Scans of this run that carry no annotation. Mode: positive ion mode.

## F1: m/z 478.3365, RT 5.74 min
119.0849, 61 | 221.1247, 83 | 263.2033, 59 | 277.0930, 59 | 280.2888, 67 | 293.2144, 58 | 294.9514, 73 | 335.2096, 64 | 337.2237, 64 | 343.0739, 67 | 353.0680, 62 | 356.3097, 67 | 358.1489, 71 | 359.1061, 67 | 361.3080, 59 | 371.1712, 67 | 394.1117, 61 | 408.2327, 68 | 410.1770, 74 | 419.2707, 62 | 450.9199, 67 | 460.2729, 67 | 475.2258, 61 | 475.3037, 64 | 475.3297, 82 | 475.3843, 64 | 475.9225, 99 | 476.3534, 100

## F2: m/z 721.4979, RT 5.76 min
193.0485, 46 | 207.1348, 50 | 256.7225, 49 | 269.1219, 47 | 298.1729, 48 | 306.7068, 55 | 317.1589, 50 | 337.1363, 46 | 381.2314, 60 | 425.2863, 49 | 461.2557, 48 | 508.0876, 69 | 572.0067, 46 | 583.8467, 61 | 623.9010, 75 | 629.1959, 55 | 665.1558, 50 | 689.7782, 51 | 703.5920, 47 | 708.4354, 63 | 709.1348, 49 | 711.4789, 64 | 716.0777, 56 | 717.4629, 50 | 718.1987, 61 | 718.4329, 100 | 718.7054, 72 | 719.9458, 51

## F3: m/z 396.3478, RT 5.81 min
132.1000, 79 | 139.0110, 74 | 212.0871, 93 | 231.0733, 58 | 276.2755, 70 | 281.2463, 60 | 282.2847, 67 | 295.2249, 63 | 296.2961, 98 | 304.9840, 68 | 306.2433, 68 | 306.3130, 72 | 313.9807, 79 | 315.0465, 79 | 322.6684, 89 | 335.1622, 77 | 343.1439, 79 | 345.2372, 72 | 353.1615, 63 | 353.2101, 63 | 353.2437, 68 | 357.1366, 63 | 359.1929, 100 | 361.1492, 65 | 384.7538, 82 | 389.7074, 65 | 394.2039, 89 | 394.3307, 98

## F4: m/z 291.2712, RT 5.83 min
95.0518, 25 | 98.0966, 19 | 105.0693, 22 | 118.9893, 23 | 119.0848, 26 | 135.1131, 25 | 142.1216, 26 | 144.1022, 34 | 160.0388, 21 | 160.0614, 27 | 160.1338, 100 | 161.1350, 23 | 163.1426, 35 | 175.0573, 37 | 177.0878, 32 | 179.1381, 30 | 208.0950, 32 | 209.1700, 19 | 219.1817, 25 | 224.8121, 26 | 230.9733, 30 | 235.1688, 26 | 249.2400, 26 | 268.1137, 26 | 273.2213, 25 | 275.2079, 23 | 285.1570, 28 | 289.1428, 23

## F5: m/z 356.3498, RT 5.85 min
156.9449, 34 | 177.1434, 41 | 185.9155, 30 | 186.0349, 34 | 211.1895, 43 | 229.8135, 33 | 250.2054, 35 | 251.1443, 29 | 255.2304, 100 | 256.2505, 42 | 263.2315, 29 | 264.2373, 31 | 267.1794, 29 | 276.2687, 31 | 282.3213, 29 | 284.2773, 29 | 288.9365, 34 | 295.2213, 39 | 313.1868, 35 | 313.2757, 31 | 314.1921, 34 | 318.2864, 36 | 323.2296, 29 | 339.3060, 33 | 341.1993, 35 | 354.0818, 31 | 354.3552, 34 | 354.7636, 34

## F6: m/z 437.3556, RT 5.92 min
139.0530, 70 | 164.0845, 67 | 173.0830, 54 | 209.1558, 62 | 210.9642, 56 | 221.1099, 56 | 230.0490, 77 | 245.0637, 62 | 247.1366, 79 | 249.0171, 56 | 261.0029, 61 | 263.1904, 62 | 264.1663, 64 | 265.7599, 69 | 274.2087, 64 | 294.3673, 62 | 296.2961, 57 | 305.1438, 69 | 316.2167, 74 | 329.9439, 57 | 342.1677, 100 | 379.3163, 59 | 389.0045, 80 | 420.2370, 66 | 421.3555, 62 | 422.2301, 61 | 435.2156, 72 | 435.2959, 57

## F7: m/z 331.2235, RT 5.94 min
109.0950, 35 | 112.0390, 31 | 127.0039, 27 | 147.0951, 17 | 159.0058, 33 | 195.1747, 30 | 213.2246, 45 | 215.0796, 27 | 219.2201, 31 | 222.9602, 36 | 245.1851, 26 | 253.2104, 48 | 254.2190, 26 | 255.2226, 35 | 271.2247, 27 | 276.9969, 25 | 281.2491, 31 | 289.1193, 25 | 289.1561, 13 | 289.1835, 28 | 294.8898, 44 | 306.1004, 41 | 307.1702, 29 | 313.1830, 100 | 329.0732, 28 | 329.1562, 33 | 329.1996, 33 | 329.2573, 27

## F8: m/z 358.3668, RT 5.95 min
97.9311, 31 | 111.1142, 25 | 131.0910, 26 | 132.1000, 24 | 155.1402, 26 | 163.0842, 31 | 165.1798, 25 | 184.1237, 31 | 189.1612, 20 | 213.1578, 28 | 269.2531, 55 | 270.2523, 20 | 274.1658, 25 | 283.2550, 20 | 296.2964, 100 | 297.2010, 25 | 297.2961, 26 | 314.1869, 23 | 315.1875, 22 | 315.1963, 40 | 316.1918, 24 | 321.2793, 35 | 321.3149, 25 | 325.2040, 30 | 333.2001, 21 | 350.2690, 22 | 355.3787, 26 | 356.3679, 30

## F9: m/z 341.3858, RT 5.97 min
106.0590, 50 | 112.1107, 45 | 115.0416, 48 | 141.0926, 45 | 156.9500, 72 | 171.0340, 49 | 195.0914, 56 | 248.0854, 46 | 281.2058, 51 | 296.0735, 17 | 296.2936, 100 | 297.2937, 55 | 297.3177, 55 | 298.1349, 17 | 298.7984, 15 | 298.9842, 24 | 299.1563, 45 | 311.0222, 55 | 322.1432, 49 | 325.2580, 18 | 326.1954, 46 | 326.2596, 45 | 327.0909, 49 | 339.1083, 45 | 339.2000, 38 | 339.2513, 51

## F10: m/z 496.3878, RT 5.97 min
98.9836, 40 | 104.1047, 83 | 124.9992, 47 | 146.1001, 45 | 157.0921, 43 | 159.0762, 42 | 167.0753, 48 | 177.1171, 41 | 184.0737, 100 | 186.0812, 50 | 189.0436, 36 | 229.9705, 36 | 243.1609, 37 | 324.7091, 40 | 329.2900, 45 | 335.2314, 56 | 355.2363, 39 | 369.1344, 41 | 375.1575, 40 | 378.2744, 37 | 444.1507, 41 | 447.0954, 40 | 451.1228, 39 | 457.1516, 47 | 461.8111, 40 | 471.1375, 39 | 478.2479, 47 | 478.3297, 55

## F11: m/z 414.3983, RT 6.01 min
95.0849, 21 | 97.1039, 10 | 99.0787, 11 | 111.0828, 15 | 132.1046, 12 | 215.0622, 11 | 251.1729, 10 | 295.2600, 100 | 300.3001, 12 | 311.2504, 10 | 325.1324, 10 | 330.1536, 10 | 333.1434, 10 | 335.1659, 10 | 349.2197, 10 | 352.2720, 11 | 355.7766, 14 | 356.1559, 12 | 357.1481, 12 | 374.1919, 13 | 392.1902, 10 | 394.3370, 11 | 394.7204, 15 | 395.2029, 11 | 395.3928, 10 | 396.3787, 12 | 408.0478, 13 | 412.3428, 11

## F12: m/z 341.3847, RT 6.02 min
84.1048, 21 | 109.0992, 17 | 164.0285, 25 | 173.0778, 20 | 178.8640, 21 | 213.8324, 23 | 221.0301, 14 | 238.0862, 24 | 239.0790, 17 | 241.1574, 16 | 246.1428, 17 | 255.2418, 16 | 263.1420, 13 | 283.2618, 18 | 293.2247, 15 | 296.2944, 100 | 297.3008, 20 | 300.9211, 26 | 307.1861, 17 | 318.9545, 15 | 322.3039, 10 | 323.3551, 14 | 325.1647, 15 | 326.2529, 18 | 327.2529, 16 | 335.8074, 8 | 339.2403, 11 | 339.3434, 17

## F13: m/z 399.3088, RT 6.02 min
95.0888, 32 | 97.0411, 31 | 135.0045, 22 | 135.1155, 28 | 146.1169, 20 | 169.0515, 24 | 242.0018, 18 | 253.1510, 19 | 262.2164, 20 | 281.2498, 39 | 282.2580, 26 | 282.2881, 25 | 296.2907, 100 | 297.2991, 20 | 316.2274, 21 | 318.2015, 24 | 323.9745, 25 | 329.1727, 28 | 329.6982, 25 | 344.1805, 20 | 350.7125, 23 | 356.1520, 20 | 357.1481, 19 | 358.1484, 30 | 359.1439, 20 | 383.9385, 21 | 396.1846, 20 | 397.2944, 27

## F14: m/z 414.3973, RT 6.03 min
96.0107, 22 | 109.0991, 29 | 147.0758, 26 | 161.1232, 21 | 233.0831, 21 | 251.1349, 22 | 259.0614, 22 | 277.7359, 22 | 282.2812, 32 | 290.9934, 25 | 295.2623, 100 | 295.3581, 21 | 296.2639, 31 | 303.1516, 21 | 316.6696, 23 | 325.1424, 31 | 332.1088, 26 | 355.1495, 24 | 357.1402, 50 | 368.8820, 25 | 371.1174, 21 | 371.8192, 22 | 373.1261, 31 | 374.2290, 23 | 392.1860, 21 | 399.2719, 22 | 404.9382, 22 | 405.6914, 25

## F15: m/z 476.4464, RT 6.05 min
102.0933, 50 | 123.1185, 58 | 139.0717, 39 | 156.0760, 40 | 173.1432, 50 | 175.1258, 48 | 220.1492, 47 | 230.1455, 43 | 277.1559, 51 | 281.2457, 43 | 344.3170, 59 | 350.1051, 47 | 351.2566, 44 | 355.2436, 49 | 369.1406, 87 | 379.3471, 47 | 384.1645, 40 | 387.1462, 50 | 387.9179, 43 | 405.1586, 43 | 410.1586, 100 | 425.3063, 40 | 428.1705, 71 | 434.1879, 44 | 434.3330, 43 | 436.6960, 52 | 473.2929, 42 | 474.3120, 48

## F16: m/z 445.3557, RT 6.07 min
111.0491, 95 | 164.9241, 62 | 190.9608, 61 | 225.1673, 85 | 240.0059, 85 | 240.8822, 61 | 243.1421, 46 | 255.2066, 71 | 262.9740, 59 | 283.2549, 59 | 291.2174, 57 | 295.9226, 44 | 319.7152, 44 | 321.1187, 52 | 322.3180, 57 | 344.3021, 100 | 355.1580, 72 | 357.1514, 69 | 373.0096, 79 | 381.1825, 80 | 387.1182, 98 | 389.3480, 72 | 391.2131, 64 | 408.2123, 66 | 437.2284, 54 | 443.1989, 61 | 443.2622, 54 | 443.3570, 57

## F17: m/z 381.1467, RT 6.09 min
123.0412, 39 | 128.0849, 56 | 138.8488, 35 | 176.9766, 60 | 177.1143, 60 | 277.2121, 33 | 298.2412, 37 | 304.1468, 23 | 312.9235, 37 | 315.1310, 53 | 319.1924, 48 | 339.1484, 46 | 339.1924, 43 | 340.1533, 100 | 341.2295, 41 | 365.2751, 47 | 366.2684, 43 | 379.1300, 28 | 379.2153, 24 | 379.2424, 52 | 379.2811, 63 | 379.3258, 42

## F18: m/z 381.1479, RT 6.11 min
111.0344, 94 | 129.0438, 86 | 228.9154, 65 | 277.2188, 59 | 283.2549, 96 | 311.1484, 84 | 326.6841, 45 | 339.1411, 82 | 339.1777, 69 | 341.0384, 53 | 343.1621, 100 | 343.2542, 75 | 346.2064, 51 | 352.6902, 98 | 353.1575, 78 | 361.2018, 92 | 365.2295, 39 | 375.4271, 80 | 379.1823, 16 | 379.3354, 65

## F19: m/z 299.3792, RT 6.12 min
109.1033, 57 | 150.9429, 51 | 158.1838, 62 | 159.1915, 39 | 160.9943, 65 | 170.9922, 61 | 178.8506, 28 | 181.1627, 45 | 186.2191, 64 | 187.2256, 51 | 213.0764, 54 | 227.2114, 59 | 238.0185, 100 | 239.0450, 57 | 239.2020, 41 | 239.2327, 42 | 257.2456, 58 | 258.2484, 65 | 258.8692, 42 | 261.9359, 71 | 275.2674, 52 | 283.2248, 99 | 291.8596, 52 | 297.3175, 70 | 297.8324, 61

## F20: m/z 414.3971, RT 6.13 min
86.0116, 76 | 90.9604, 56 | 117.9409, 77 | 135.1154, 66 | 151.0480, 68 | 153.1315, 58 | 164.1302, 79 | 243.0842, 61 | 260.0327, 68 | 269.0039, 71 | 274.1525, 69 | 281.2455, 63 | 288.0407, 68 | 294.7359, 79 | 295.2614, 65 | 296.2614, 65 | 319.1603, 76 | 322.3071, 77 | 352.2903, 58 | 357.1385, 81 | 376.1947, 61 | 386.2748, 90 | 389.1572, 63 | 399.2518, 100 | 403.1980, 56 | 412.2023, 68 | 412.3033, 71 | 412.3326, 56

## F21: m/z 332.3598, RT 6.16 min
109.9885, 39 | 119.0827, 51 | 134.8334, 46 | 153.0972, 35 | 167.1370, 22 | 195.0970, 52 | 204.0530, 37 | 232.0999, 92 | 239.2421, 43 | 240.2611, 48 | 253.2491, 54 | 260.2158, 52 | 270.0397, 53 | 272.0152, 54 | 283.2215, 35 | 286.0820, 60 | 289.1588, 39 | 289.2039, 35 | 298.2139, 63 | 301.1317, 29 | 301.6813, 43 | 308.9200, 46 | 313.1807, 100 | 313.2336, 36 | 314.2698, 31 | 315.2089, 31 | 330.2529, 32 | 330.3235, 36

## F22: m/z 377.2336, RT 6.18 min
111.0765, 5 | 131.9103, 5 | 133.0854, 5 | 149.0615, 6 | 169.9920, 6 | 192.0267, 7 | 216.9545, 5 | 221.2580, 5 | 237.0771, 5 | 239.7476, 5 | 253.1891, 5 | 278.2836, 5 | 295.0267, 6 | 297.0948, 6 | 297.2394, 100 | 297.3452, 6 | 298.2429, 19 | 299.2418, 5 | 306.1319, 5 | 318.1980, 5 | 321.2509, 6 | 324.0354, 7 | 326.0373, 6 | 333.1507, 5 | 334.1430, 8 | 338.0648, 5 | 355.0751, 7 | 375.3291, 5

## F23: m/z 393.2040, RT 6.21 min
106.0487, 20 | 109.0992, 28 | 134.0981, 28 | 152.1090, 19 | 167.0316, 22 | 199.9577, 22 | 206.1560, 30 | 211.1001, 16 | 240.0739, 19 | 241.1442, 29 | 246.1521, 31 | 256.1169, 20 | 273.0731, 25 | 297.2393, 39 | 304.7199, 17 | 313.2111, 100 | 314.2193, 51 | 315.2125, 18 | 316.2025, 16 | 323.2162, 27 | 335.7344, 23 | 367.8471, 16 | 371.1904, 26 | 377.1898, 16 | 387.1581, 24 | 391.1465, 26 | 391.2410, 20 | 391.2748, 28

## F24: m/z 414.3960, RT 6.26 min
115.0949, 28 | 132.0977, 35 | 138.0949, 26 | 146.0087, 28 | 150.1129, 37 | 157.0970, 30 | 201.1328, 30 | 227.0286, 28 | 227.2175, 35 | 247.1115, 30 | 283.2617, 28 | 295.2705, 67 | 305.9612, 34 | 309.2769, 100 | 319.2794, 24 | 335.0237, 30 | 337.1981, 23 | 355.2137, 30 | 375.9982, 23 | 377.1915, 25 | 381.1944, 25 | 389.1693, 26 | 393.1680, 29 | 397.3212, 35 | 412.1905, 27 | 412.3519, 22 | 412.4087, 40 | 412.7644, 30

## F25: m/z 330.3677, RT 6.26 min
91.0516, 20 | 103.0556, 23 | 115.0245, 20 | 117.0717, 30 | 120.0859, 19 | 128.9851, 29 | 187.1304, 18 | 196.1992, 21 | 208.7761, 28 | 212.2349, 18 | 226.2317, 22 | 229.2016, 25 | 251.1034, 21 | 268.2898, 21 | 271.8905, 22 | 282.9035, 19 | 283.3187, 20 | 288.1321, 25 | 289.1565, 21 | 291.2074, 32 | 312.3241, 100 | 313.3355, 22 | 314.2946, 22 | 315.2619, 41 | 325.0391, 19 | 328.0741, 17 | 328.3120, 19 | 328.3556, 22

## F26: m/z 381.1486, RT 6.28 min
103.0779, 79 | 107.8494, 81 | 138.9943, 98 | 145.0988, 75 | 164.1253, 81 | 172.0217, 100 | 173.8273, 49 | 178.1249, 53 | 189.0929, 79 | 210.0864, 68 | 211.1984, 68 | 228.1845, 19 | 233.8038, 47 | 249.1522, 53 | 258.1367, 75 | 269.1902, 60 | 272.1006, 77 | 296.7793, 26 | 304.2164, 49 | 305.1856, 89 | 311.1942, 60 | 330.8011, 9 | 340.1829, 82 | 360.2232, 58 | 379.2466, 60 | 379.3124, 72

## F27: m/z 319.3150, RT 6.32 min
105.0674, 36 | 127.1476, 49 | 133.0845, 63 | 137.1331, 50 | 147.1121, 49 | 151.0947, 100 | 164.9217, 64 | 169.1938, 71 | 173.8536, 44 | 244.0555, 49 | 265.1343, 57 | 280.2256, 40 | 289.0619, 34 | 301.2112, 39 | 317.2105, 44

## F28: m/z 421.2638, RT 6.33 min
133.0854, 12 | 134.0974, 9 | 149.0129, 9 | 150.9797, 7 | 173.1538, 9 | 179.1649, 9 | 222.9752, 10 | 227.2057, 10 | 241.2625, 8 | 257.1243, 10 | 279.3136, 9 | 287.7878, 12 | 299.2838, 7 | 310.8679, 10 | 322.2826, 11 | 341.2651, 100 | 341.3057, 12 | 342.2395, 7 | 342.2765, 14 | 346.3104, 7 | 369.1835, 9 | 373.2675, 8 | 382.1548, 8 | 384.1414, 7 | 401.1751, 11 | 405.2549, 9 | 406.2611, 9 | 418.3808, 10

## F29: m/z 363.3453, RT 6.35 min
75.0272, 52 | 133.0922, 79 | 145.0988, 48 | 177.0271, 49 | 177.1091, 60 | 195.1214, 100 | 196.1184, 49 | 197.1537, 62 | 198.8927, 60 | 199.0948, 33 | 236.1435, 53 | 248.7942, 52 | 249.1459, 59 | 344.6976, 23 | 346.3584, 53 | 355.2025, 47 | 361.1529, 23 | 361.1945, 30 | 361.2513, 60

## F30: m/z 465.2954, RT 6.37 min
109.1033, 5 | 128.9919, 5 | 131.0034, 6 | 138.0972, 5 | 186.0133, 5 | 199.1200, 5 | 204.8013, 5 | 208.1267, 6 | 234.1233, 5 | 245.1539, 4 | 255.9607, 4 | 268.2441, 5 | 284.9891, 5 | 291.1937, 5 | 365.1448, 7 | 366.1449, 6 | 385.2914, 100 | 386.2923, 24 | 387.2916, 5 | 391.9851, 4 | 407.2922, 5 | 419.1606, 7 | 425.1905, 5 | 427.1757, 5 | 442.1899, 6 | 462.8164, 6 | 463.2720, 5 | 463.3013, 10

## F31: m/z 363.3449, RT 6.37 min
95.0480, 59 | 113.1307, 61 | 130.9976, 35 | 132.8879, 89 | 133.0827, 67 | 178.9890, 32 | 195.1188, 61 | 195.2192, 23 | 210.8774, 44 | 221.1513, 65 | 225.1196, 76 | 227.1935, 80 | 236.1434, 32 | 243.0894, 42 | 244.1890, 62 | 267.1208, 42 | 288.1996, 64 | 289.0753, 61 | 299.2078, 56 | 306.2118, 52 | 319.2778, 38 | 325.2004, 76 | 343.0627, 47 | 352.8510, 45 | 361.2368, 100 | 361.3154, 44

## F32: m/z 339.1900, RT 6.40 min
121.1042, 57 | 142.9375, 100 | 175.0968, 29 | 186.9426, 51 | 209.2248, 40 | 241.2499, 44 | 279.2136, 51 | 296.1684, 51 | 301.1370, 64 | 301.1764, 59 | 319.2208, 33 | 324.3252, 37 | 326.3353, 31 | 337.1176, 79 | 337.2674, 59 | 337.3332, 67

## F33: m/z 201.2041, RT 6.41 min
103.0738, 100 | 111.0135, 92 | 117.0899, 82 | 121.1064, 67 | 131.1069, 80 | 133.9798, 86 | 159.0937, 73 | 169.0721, 39 | 171.0287, 100 | 179.1009, 53

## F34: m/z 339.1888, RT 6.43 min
99.0450, 8 | 102.0902, 18 | 123.0810, 23 | 140.0003, 16 | 149.0201, 17 | 159.0109, 20 | 207.0115, 15 | 243.7601, 18 | 245.1478, 20 | 248.0164, 23 | 257.1433, 18 | 261.1122, 18 | 276.1431, 10 | 292.1726, 17 | 296.1419, 18 | 298.2105, 7 | 298.8328, 5 | 299.1597, 15 | 301.1366, 100 | 309.3189, 23 | 318.2156, 17 | 324.3202, 18 | 325.2041, 14 | 337.0975, 17 | 337.1908, 21 | 337.2346, 27

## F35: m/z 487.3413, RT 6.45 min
102.0682, 10 | 112.9044, 10 | 124.0807, 12 | 125.0048, 10 | 131.0911, 9 | 133.0867, 12 | 177.1115, 10 | 179.8288, 11 | 221.1426, 17 | 232.1334, 10 | 237.8776, 10 | 239.1476, 30 | 287.1738, 11 | 301.1561, 10 | 339.2771, 12 | 353.8913, 10 | 363.1034, 11 | 383.1536, 14 | 384.8516, 9 | 407.3375, 100 | 408.3408, 43 | 409.3497, 10 | 424.1879, 21 | 433.2476, 9 | 453.3538, 13 | 485.2333, 19 | 485.2872, 48 | 485.7923, 27

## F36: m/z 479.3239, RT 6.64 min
97.1078, 65 | 108.0872, 70 | 133.0859, 59 | 149.9983, 51 | 166.0842, 55 | 188.1001, 71 | 218.0168, 52 | 230.1517, 56 | 232.1303, 64 | 235.8286, 83 | 241.2377, 61 | 294.2035, 49 | 311.1802, 86 | 378.2111, 70 | 385.2000, 64 | 387.1151, 57 | 389.1930, 55 | 395.2108, 52 | 411.7060, 50 | 415.2628, 63 | 417.1059, 69 | 425.3230, 76 | 440.1254, 50 | 456.2176, 51 | 465.3974, 59 | 476.7886, 55 | 477.2839, 100 | 477.7824, 58

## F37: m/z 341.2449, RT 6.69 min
97.8841, 87 | 140.9841, 70 | 154.1556, 51 | 159.0438, 100 | 174.1216, 85 | 187.9838, 55 | 195.0528, 75 | 209.0669, 91 | 211.0657, 74 | 226.9960, 60 | 248.9893, 57 | 249.2625, 79 | 271.1583, 74 | 271.1892, 55 | 283.0948, 58 | 288.7782, 30 | 289.1604, 57 | 296.7317, 81 | 301.1287, 66 | 311.3035, 79 | 323.1767, 91 | 332.2256, 83 | 337.9043, 36 | 339.0392, 25 | 339.2335, 58

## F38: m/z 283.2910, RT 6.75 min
113.0993, 56 | 123.1166, 33 | 125.0963, 37 | 144.1491, 30 | 150.1425, 27 | 153.1296, 42 | 156.0839, 25 | 163.1482, 31 | 181.1498, 34 | 222.1118, 39 | 222.8390, 11 | 240.2681, 100 | 241.2701, 46 | 242.2748, 38 | 245.1266, 37 | 265.2418, 26 | 269.0831, 22

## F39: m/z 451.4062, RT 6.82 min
88.0760, 28 | 108.0560, 26 | 121.8915, 19 | 125.1693, 23 | 127.1473, 23 | 133.0838, 100 | 169.1893, 48 | 175.0281, 22 | 177.1098, 36 | 195.1245, 31 | 199.1310, 20 | 213.2127, 20 | 221.1350, 24 | 225.1492, 27 | 257.2423, 39 | 282.2465, 31 | 283.1733, 82 | 283.2580, 25 | 301.2729, 22 | 302.2892, 20 | 319.2804, 20 | 348.3049, 26 | 383.1857, 27 | 384.0158, 24 | 385.1678, 26 | 409.8016, 28 | 439.6530, 27 | 448.9058, 20

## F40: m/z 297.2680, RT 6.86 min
93.0661, 45 | 111.1248, 58 | 146.1243, 21 | 151.1510, 70 | 169.1655, 62 | 176.1467, 57 | 183.1720, 60 | 195.1723, 36 | 196.1158, 16 | 208.0122, 36 | 217.1951, 48 | 219.0172, 47 | 227.0948, 45 | 236.1559, 64 | 237.1876, 35 | 238.9008, 52 | 244.7557, 27 | 253.1703, 38 | 257.1468, 51 | 257.1691, 43 | 257.2504, 100 | 258.2553, 17 | 259.2188, 19 | 266.9586, 25 | 275.2513, 32 | 275.8327, 14 | 295.1363, 47

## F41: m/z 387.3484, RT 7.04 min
109.1096, 69 | 131.0706, 100 | 133.0862, 98 | 135.0878, 70 | 140.1487, 63 | 162.1074, 43 | 171.1512, 40 | 177.1145, 74 | 226.7530, 55 | 239.0945, 54 | 239.2269, 34 | 240.1480, 52 | 281.1959, 42 | 296.1764, 63 | 304.9841, 37 | 317.8361, 55 | 329.1746, 54 | 330.1754, 47 | 339.1562, 37 | 342.8419, 51 | 348.2425, 41 | 350.3438, 43 | 351.3390, 46 | 368.3016, 84 | 385.1769, 69 | 385.2108, 43 | 385.3089, 80 | 385.4023, 40

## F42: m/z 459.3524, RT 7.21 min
109.0993, 42 | 124.0766, 59 | 147.0688, 59 | 155.0983, 67 | 158.0715, 48 | 175.1471, 48 | 199.1175, 57 | 209.0122, 36 | 221.0984, 51 | 223.0546, 40 | 225.0423, 49 | 225.1230, 44 | 238.0650, 42 | 239.1778, 36 | 265.0179, 45 | 268.9751, 35 | 269.1057, 42 | 297.0848, 100 | 299.0637, 41 | 312.3084, 45 | 324.3259, 40 | 385.2853, 64 | 391.1942, 44 | 415.1801, 34 | 425.3358, 42 | 440.3430, 38 | 456.3985, 43 | 457.3603, 73

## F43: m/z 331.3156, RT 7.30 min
97.0981, 15 | 109.0993, 28 | 119.0850, 22 | 125.1362, 28 | 139.1141, 24 | 141.1666, 27 | 152.9004, 22 | 172.9627, 21 | 185.1162, 31 | 207.8830, 20 | 239.2347, 100 | 240.2252, 22 | 240.2468, 26 | 257.2408, 25 | 260.0941, 12 | 261.0931, 23 | 283.2553, 17 | 304.9494, 9 | 311.8196, 13 | 313.2717, 76 | 314.2751, 17 | 314.3901, 6 | 315.2693, 16 | 315.9233, 9

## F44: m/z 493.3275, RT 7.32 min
94.8755, 5 | 102.0782, 6 | 109.0639, 6 | 124.0765, 6 | 146.0881, 7 | 148.0283, 5 | 155.0982, 5 | 177.1129, 7 | 187.0299, 6 | 199.1258, 6 | 209.2135, 6 | 215.0594, 5 | 221.1219, 8 | 237.1354, 7 | 254.1399, 9 | 279.8261, 8 | 283.1648, 5 | 319.0790, 5 | 353.6779, 5 | 392.7817, 5 | 413.3226, 100 | 414.3288, 23 | 415.3184, 7 | 433.1399, 5 | 438.7948, 5 | 468.2784, 6 | 479.3933, 7 | 493.3317, 14

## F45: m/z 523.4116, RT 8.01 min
124.9935, 14 | 133.0967, 15 | 199.0778, 16 | 249.2148, 14 | 254.1301, 19 | 276.1991, 20 | 277.2220, 15 | 298.3409, 18 | 299.1624, 15 | 327.1914, 15 | 365.1876, 21 | 375.1264, 21 | 378.2277, 14 | 379.2924, 22 | 380.1264, 14 | 381.2852, 16 | 381.3417, 14 | 401.2225, 23 | 402.0281, 16 | 402.7027, 15 | 412.8611, 16 | 457.6804, 16 | 465.3326, 16 | 469.9500, 14 | 475.4056, 17 | 494.2768, 25 | 509.3839, 14 | 521.3434, 100

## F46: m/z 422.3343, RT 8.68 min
109.0991, 59 | 177.1593, 62 | 193.1588, 70 | 197.2318, 86 | 201.0227, 63 | 205.1460, 59 | 218.9255, 81 | 233.0588, 62 | 242.0635, 73 | 271.2017, 68 | 288.9263, 71 | 296.1794, 100 | 325.1178, 59 | 327.1591, 59 | 327.2677, 57 | 341.1854, 71 | 353.2809, 73 | 356.0391, 67 | 365.3017, 75 | 377.9105, 71 | 384.1917, 59 | 397.2941, 60 | 415.2665, 65 | 419.2827, 75 | 419.7473, 79 | 420.2812, 73 | 420.4148, 68 | 420.7957, 73

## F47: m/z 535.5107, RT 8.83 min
132.9819, 23 | 133.0861, 54 | 175.9456, 21 | 177.1118, 28 | 178.1118, 22 | 189.7939, 22 | 190.9388, 24 | 192.9376, 21 | 199.9941, 22 | 202.9911, 23 | 226.9715, 24 | 234.8454, 21 | 253.2869, 22 | 280.2620, 22 | 283.1754, 100 | 284.1766, 24 | 314.8061, 23 | 341.3324, 47 | 342.3368, 27 | 398.9219, 22 | 440.9896, 24 | 502.3348, 24 | 532.3578, 31 | 532.3643, 25 | 532.3984, 21 | 532.8316, 23 | 533.3959, 52 | 533.8702, 28

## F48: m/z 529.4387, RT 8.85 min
129.9881, 45 | 158.9654, 46 | 229.0686, 61 | 251.1597, 40 | 252.1604, 45 | 270.9851, 35 | 301.2140, 51 | 304.2921, 41 | 310.8812, 38 | 331.2059, 48 | 333.1790, 41 | 347.2360, 42 | 391.9096, 41 | 392.9188, 46 | 395.3484, 47 | 406.2401, 54 | 422.9738, 46 | 423.3545, 53 | 452.5093, 62 | 453.3743, 48 | 454.3460, 72 | 467.3905, 41 | 469.3849, 100 | 471.5340, 44 | 511.2669, 40 | 512.8926, 43 | 526.2943, 36 | 527.3913, 38

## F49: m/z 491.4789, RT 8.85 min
133.0889, 24 | 134.0902, 17 | 150.9769, 22 | 152.9714, 19 | 169.1986, 15 | 239.1480, 100 | 241.2372, 17 | 242.2768, 20 | 245.1193, 25 | 255.2684, 19 | 284.9081, 15 | 298.3439, 15 | 300.0064, 16 | 320.1348, 25 | 373.1590, 19 | 400.8195, 19 | 406.3283, 18 | 409.1848, 15 | 425.3607, 31 | 426.3816, 18 | 447.4022, 51 | 451.3639, 25 | 452.3652, 15 | 469.4362, 16 | 471.9403, 18 | 488.3605, 41 | 489.3558, 37 | 489.4056, 20

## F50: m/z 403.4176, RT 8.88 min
107.0673, 23 | 133.0851, 30 | 135.0064, 23 | 144.9306, 15 | 149.0270, 22 | 149.1121, 7 | 150.8472, 25 | 151.0940, 100 | 152.0987, 41 | 158.9628, 43 | 176.0535, 16 | 191.1722, 18 | 205.1940, 15 | 210.0714, 21 | 253.2864, 24 | 283.2777, 27 | 320.8613, 18 | 339.3383, 4 | 342.0085, 15 | 342.1042, 17 | 342.3451, 20 | 360.3544, 10 | 363.2045, 25 | 375.8969, 18 | 385.3541, 13 | 385.7409, 21 | 393.8499, 3

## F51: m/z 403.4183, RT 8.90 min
127.0308, 92 | 128.1547, 96 | 133.0863, 98 | 133.9843, 71 | 135.0021, 96 | 142.1392, 60 | 151.0958, 100 | 152.0941, 75 | 152.9888, 29 | 191.9851, 88 | 235.1505, 73 | 256.1453, 79 | 270.9723, 94 | 283.2716, 67 | 286.1492, 92 | 299.1801, 54 | 337.1979, 100 | 341.2147, 69 | 341.3397, 75 | 369.1647, 54

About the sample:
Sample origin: Homo sapiens
MS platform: maXis
Extract: ethanol-water (1:1)
Method: electrospray ionization (positive), C18 reverse phase, maXis Impact
Clinical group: healthy
Material: skin swab
Project: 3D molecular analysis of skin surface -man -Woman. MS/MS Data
